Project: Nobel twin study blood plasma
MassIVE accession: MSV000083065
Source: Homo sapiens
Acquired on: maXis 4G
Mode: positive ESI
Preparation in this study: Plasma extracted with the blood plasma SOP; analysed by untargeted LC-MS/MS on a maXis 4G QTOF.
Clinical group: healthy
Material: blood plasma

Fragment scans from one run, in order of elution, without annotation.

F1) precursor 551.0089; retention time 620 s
[(536.993,100);(527.986,82);(528.494,48);(538.004,42);(115.965,40);(528.984,37);(537.509,36);(371.117,36);(539.006,35);(529.480,34);(391.256,30);(480.996,30);(344.010,29);(523.943,29);(471.994,28);(117.963,26);(247.987,22);(175.987,21);(503.410,21);(539.509,21);(306.857,21);(496.228,21);(538.495,21);(133.973,20);(321.917,20);(530.074,20);(434.313,20);(527.498,20)]

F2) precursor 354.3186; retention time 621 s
[(184.076,100);(331.309,32);(264.268,29);(125.004,19);(265.275,18);(295.284,10);(332.296,10);(209.079,9);(275.102,8);(131.089,8);(231.212,8);(348.852,8);(313.297,8);(222.222,7);(111.120,7);(116.973,6);(336.302,6);(153.100,6);(183.941,6);(186.090,6);(83.088,6);(225.077,6);(148.092,6);(233.198,6);(236.236,5);(143.084,5);(165.087,5);(98.919,5)]

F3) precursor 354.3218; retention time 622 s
[(184.073,100);(264.267,86);(331.311,26);(262.258,23);(147.079,12);(267.111,11);(257.055,11);(125.003,10);(208.202,10);(339.103,10);(268.161,9);(96.080,9);(227.186,8);(294.181,8);(256.261,8);(350.329,8);(343.790,8);(100.060,7);(265.266,7);(186.082,7);(79.055,6);(239.893,6);(294.800,6);(310.819,6);(312.860,6);(332.312,6);(344.290,6);(166.065,6)]

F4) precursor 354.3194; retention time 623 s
[(184.073,100);(264.269,52);(331.302,29);(265.272,27);(332.311,18);(147.087,14);(185.072,11);(343.293,8);(253.289,7);(137.093,7);(107.053,6);(85.102,6);(184.945,6);(109.104,6);(311.147,6);(297.133,6);(124.125,6);(193.115,6);(235.132,6);(251.128,6);(135.083,6);(298.153,6);(307.804,6);(351.845,6);(262.254,5);(276.877,5);(289.262,5);(333.055,5)]

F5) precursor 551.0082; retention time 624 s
[(537.001,100);(480.995,39);(527.985,39);(537.494,35);(537.996,28);(526.992,26);(115.964,19);(184.071,19);(419.229,18);(533.832,18);(529.005,15);(174.987,14);(539.003,14);(116.968,13);(337.168,13);(386.256,13);(531.133,13);(293.152,13);(378.097,13);(405.165,13);(441.863,13);(463.037,13);(468.863,13);(371.103,12);(372.272,12);(506.487,12);(509.309,12);(99.949,12)]

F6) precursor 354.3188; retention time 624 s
[(184.075,100);(264.267,60);(331.301,52);(124.999,23);(332.312,15);(265.283,12);(185.079,9);(157.110,8);(354.316,8);(86.097,7);(145.104,6);(208.209,6);(256.272,6);(251.278,6);(181.081,6);(95.082,6);(193.101,6);(262.257,6);(166.065,6);(307.237,6);(230.136,5);(117.072,5);(179.109,5);(236.236,5);(81.075,5);(283.079,5);(284.295,5);(295.284,5)]

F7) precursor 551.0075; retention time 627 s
[(537.000,100);(538.003,38);(115.964,35);(528.988,27);(117.960,25);(527.990,21);(248.916,19);(190.989,18);(419.212,17);(299.063,16);(95.083,14);(529.491,14);(545.972,13);(509.982,13);(512.062,13);(282.863,13);(133.101,12);(119.967,12);(494.019,12);(216.966,12);(471.988,12);(123.082,11);(247.928,11);(385.888,11);(523.961,11);(143.095,11);(270.839,11);(528.496,11)]

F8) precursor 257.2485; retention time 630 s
[(257.250,100);(103.076,14);(95.086,12);(85.102,12);(215.897,12);(109.103,12);(149.133,11);(139.110,10);(83.086,10);(187.173,9);(233.903,9);(83.054,8);(153.135,7);(89.060,7);(81.070,6);(116.975,6);(111.084,6);(251.909,6);(192.879,6);(129.094,6);(206.995,6);(115.971,6);(193.083,5);(173.146,5);(229.943,5);(253.915,5);(178.153,5);(192.193,5)]

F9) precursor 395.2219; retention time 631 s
[(367.201,100);(349.188,64);(331.183,42);(174.993,32);(189.006,30);(158.997,27);(184.076,26);(351.186,26);(170.995,22);(372.208,20);(313.170,18);(368.201,18);(369.199,17);(173.014,16);(154.963,12);(373.211,12);(124.997,11);(185.006,11);(115.964,10);(370.791,9);(184.986,9);(155.014,9);(132.997,8);(197.093,8);(188.036,8);(223.097,8);(335.113,8);(350.205,8)]

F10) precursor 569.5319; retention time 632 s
[(569.538,100);(567.269,15);(183.030,9);(331.242,7);(530.016,7);(177.090,7);(307.154,6);(431.296,6);(485.946,6);(114.076,6);(115.962,6);(129.082,6);(226.037,6);(372.246,6);(153.096,6);(566.442,6);(388.109,6);(239.087,5);(151.094,5);(195.068,5);(237.122,5);(301.124,5);(529.331,5);(165.096,5);(207.069,5);(235.067,5);(526.987,5);(313.287,5)]

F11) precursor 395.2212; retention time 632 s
[(367.199,100);(349.185,58);(331.179,39);(313.166,36);(174.992,35);(184.075,29);(372.212,27);(351.181,23);(176.986,23);(116.975,22);(185.016,21);(315.164,20);(374.211,20);(123.044,18);(131.001,17);(177.014,17);(189.008,16);(158.996,16);(140.002,16);(369.205,15);(125.002,14);(159.013,14);(187.025,14);(147.009,14);(332.175,14);(368.208,14);(393.267,14);(191.004,13)]

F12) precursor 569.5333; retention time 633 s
[(569.536,100);(566.334,10);(537.016,9);(538.002,9);(165.089,9);(525.314,8);(567.294,8);(511.303,7);(223.131,7);(447.029,6);(463.729,6);(209.080,6);(462.056,6);(545.298,5);(440.246,5);(371.136,5);(567.226,5);(270.922,5);(159.008,5);(238.231,5);(313.299,5);(337.140,5);(207.061,5);(342.816,5);(441.732,5);(443.319,5);(515.710,5);(537.155,5)]

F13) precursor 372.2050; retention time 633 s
[(331.301,100);(117.075,32);(340.776,18);(355.070,18);(213.040,18);(123.047,17);(131.089,16);(169.072,15);(125.084,14);(306.174,14);(123.030,14);(279.121,14);(191.133,13);(113.079,13);(285.010,13);(332.273,13);(370.198,13);(220.883,12);(139.113,12);(211.002,12);(332.311,11);(369.204,11);(119.056,10);(311.836,10);(79.055,9);(299.069,9);(333.294,9);(157.083,9)]

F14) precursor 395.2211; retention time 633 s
[(184.072,100);(367.201,78);(189.007,69);(331.178,67);(349.189,48);(153.025,31);(170.993,26);(369.204,26);(350.182,26);(199.001,24);(140.988,24);(174.991,22);(184.985,22);(195.067,21);(393.167,19);(395.220,19);(313.131,18);(372.197,18);(178.999,18);(229.048,18);(384.265,17);(393.285,17);(129.998,16);(149.156,16);(151.000,15);(199.027,15);(86.071,15);(185.008,15)]

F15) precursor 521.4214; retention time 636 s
[(503.410,100);(161.137,87);(504.428,78);(405.376,59);(184.071,55);(319.268,55);(337.208,53);(173.106,52);(325.270,51);(223.169,50);(147.083,48);(391.231,48);(163.147,47);(335.192,47);(185.013,45);(375.361,45);(121.103,43);(283.041,43);(467.401,43);(148.021,42);(234.185,41);(486.592,41);(362.249,40);(494.265,40);(180.917,39);(201.187,39);(359.027,39);(77.000,38)]

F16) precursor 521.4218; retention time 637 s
[(503.412,100);(121.102,68);(83.085,62);(183.008,53);(361.317,49);(521.426,48);(207.178,42);(357.356,42);(169.129,41);(189.006,39);(205.153,38);(379.293,38);(133.104,37);(241.182,36);(261.952,36);(85.100,35);(111.045,35);(129.054,35);(151.040,35);(156.012,35);(197.117,35);(223.174,35);(250.895,35);(343.258,35);(153.005,34);(333.207,34);(361.279,34);(519.355,34)]

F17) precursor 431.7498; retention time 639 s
[(184.075,100);(86.097,61);(191.005,53);(125.005,44);(154.968,39);(95.088,38);(215.024,37);(237.051,37);(318.142,33);(419.261,33);(276.057,31);(110.106,29);(429.394,29);(209.997,28);(278.028,28);(170.931,28);(169.012,27);(200.027,26);(198.993,26);(357.192,25);(355.209,24);(429.197,23);(415.333,23);(165.092,22);(189.006,22);(156.997,21);(186.990,21);(250.115,21)]

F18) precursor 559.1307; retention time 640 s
[(559.131,100);(357.076,18);(185.074,12);(421.257,11);(179.151,10);(230.048,10);(281.045,10);(326.179,9);(137.082,9);(282.112,9);(366.728,9);(525.315,9);(197.080,9);(358.079,9);(365.041,9);(225.047,8);(388.363,8);(503.338,8);(557.382,8);(255.005,8);(164.881,8);(511.602,8);(154.169,8);(253.136,8);(329.146,8);(335.166,8);(339.182,8);(184.074,7)]

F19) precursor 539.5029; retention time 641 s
[(371.104,100);(355.069,91);(223.065,59);(356.073,42);(285.009,40);(207.038,28);(300.069,27);(521.420,26);(286.014,25);(282.281,24);(268.978,23);(184.071,23);(358.075,23);(372.100,23);(224.067,22);(393.288,21);(396.751,19);(228.047,18);(503.419,18);(537.548,18);(109.099,17);(373.093,17);(225.043,16);(256.260,15);(176.982,14);(268.001,14);(227.020,14);(321.188,14)]

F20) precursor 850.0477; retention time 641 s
[(807.999,100);(184.073,32);(809.009,12);(836.609,8);(850.042,7);(675.966,7);(185.079,5);(543.969,5);(245.935,4);(550.352,3);(655.958,3);(86.098,3);(391.920,3);(846.502,3);(455.782,3);(349.071,3);(765.527,2);(563.959,2);(212.919,2);(129.068,2);(299.910,2);(299.930,2);(125.001,2);(297.938,2);(594.792,2);(829.551,2);(319.933,2);(320.930,2)]

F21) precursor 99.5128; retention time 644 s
[(97.010,100);(88.005,59);(98.007,39);(89.002,21);(78.998,7);(96.009,3);(92.964,2)]

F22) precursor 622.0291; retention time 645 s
[(622.028,100);(540.007,13);(227.931,10);(186.965,8);(269.938,5);(189.005,5);(285.950,4);(144.003,4);(582.385,4);(228.919,4);(250.916,3);(245.937,3);(357.166,3);(391.986,3);(352.969,3);(415.977,3);(531.915,3);(333.964,3);(164.960,3);(181.081,3);(336.186,3);(478.331,3);(558.009,3);(619.406,3);(287.949,3);(494.011,3);(339.180,2);(413.970,2)]

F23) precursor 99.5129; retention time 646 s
[(97.010,100);(98.008,46);(88.006,14);(89.003,9);(79.000,7);(93.007,6);(83.998,5);(85.032,5);(88.065,4);(84.883,3)]

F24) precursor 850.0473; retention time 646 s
[(808.001,100);(184.075,65);(809.001,11);(850.046,11);(675.982,9);(543.961,5);(655.968,5);(146.982,5);(245.938,5);(125.003,5);(319.936,4);(810.017,4);(674.510,4);(836.658,4);(299.932,4);(339.942,4);(175.989,3);(523.957,3);(834.587,3);(162.969,3);(686.459,3);(676.979,3);(583.954,3);(276.966,3);(283.099,3);(320.921,3);(237.959,3);(247.934,3)]

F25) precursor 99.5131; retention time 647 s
[(97.010,100);(88.005,62);(98.008,29);(89.003,13);(79.998,11);(78.999,9);(88.066,4);(87.982,3);(84.936,3)]

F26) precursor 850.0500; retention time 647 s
[(807.997,100);(184.074,40);(809.007,20);(850.043,20);(319.933,6);(247.932,6);(248.921,6);(246.920,5);(810.012,5);(175.989,4);(543.957,4);(245.933,4);(263.946,4);(563.965,4);(187.005,4);(675.975,3);(227.927,3);(299.922,3);(456.947,3);(182.968,3);(272.062,3);(86.096,3);(105.110,3);(834.591,3);(228.910,3);(155.000,3);(215.971,3);(216.956,3)]

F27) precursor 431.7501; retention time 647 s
[(184.072,100);(86.097,78);(191.007,43);(189.009,39);(163.021,38);(204.985,35);(125.002,33);(185.017,30);(181.026,30);(375.177,27);(140.983,27);(382.170,25);(273.026,24);(243.041,24);(184.988,23);(205.055,23);(385.171,21);(183.010,21);(419.275,20);(229.013,20);(184.006,19);(235.050,19);(275.063,19);(85.897,19);(311.931,18);(154.965,17);(223.007,17);(237.040,17)]

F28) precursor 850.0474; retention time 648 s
[(807.996,100);(184.074,56);(809.009,11);(850.048,9);(359.949,6);(245.939,6);(675.988,6);(563.962,6);(227.927,6);(339.932,6);(543.965,4);(155.983,4);(806.555,3);(371.112,3);(835.598,3);(305.973,3);(490.436,3);(248.919,3);(431.956,3);(583.969,3);(203.023,3);(452.933,3);(360.949,3);(275.916,2);(239.829,2);(412.935,2);(814.084,2);(299.936,2)]

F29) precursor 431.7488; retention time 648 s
[(184.073,100);(86.097,77);(125.001,64);(163.014,57);(211.027,30);(223.028,28);(140.983,25);(218.028,24);(193.019,23);(229.020,20);(199.006,18);(404.739,16);(275.995,16);(215.027,16);(217.987,15);(167.009,15);(282.068,15);(186.983,14);(122.973,14);(171.000,14);(181.030,14);(154.973,14);(257.905,14);(240.025,13);(305.143,13);(151.012,13);(203.028,13);(236.008,13)]

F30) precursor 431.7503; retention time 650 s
[(184.074,100);(86.098,48);(163.017,40);(419.262,38);(124.999,37);(148.988,29);(201.009,25);(239.029,23);(181.023,22);(189.005,21);(140.988,19);(237.039,17);(211.029,16);(153.992,16);(173.010,16);(178.989,16);(108.088,15);(204.048,15);(383.169,15);(215.035,15);(251.056,15);(213.005,15);(113.060,15);(236.999,15);(318.122,15);(182.939,14);(157.015,13);(235.023,13)]
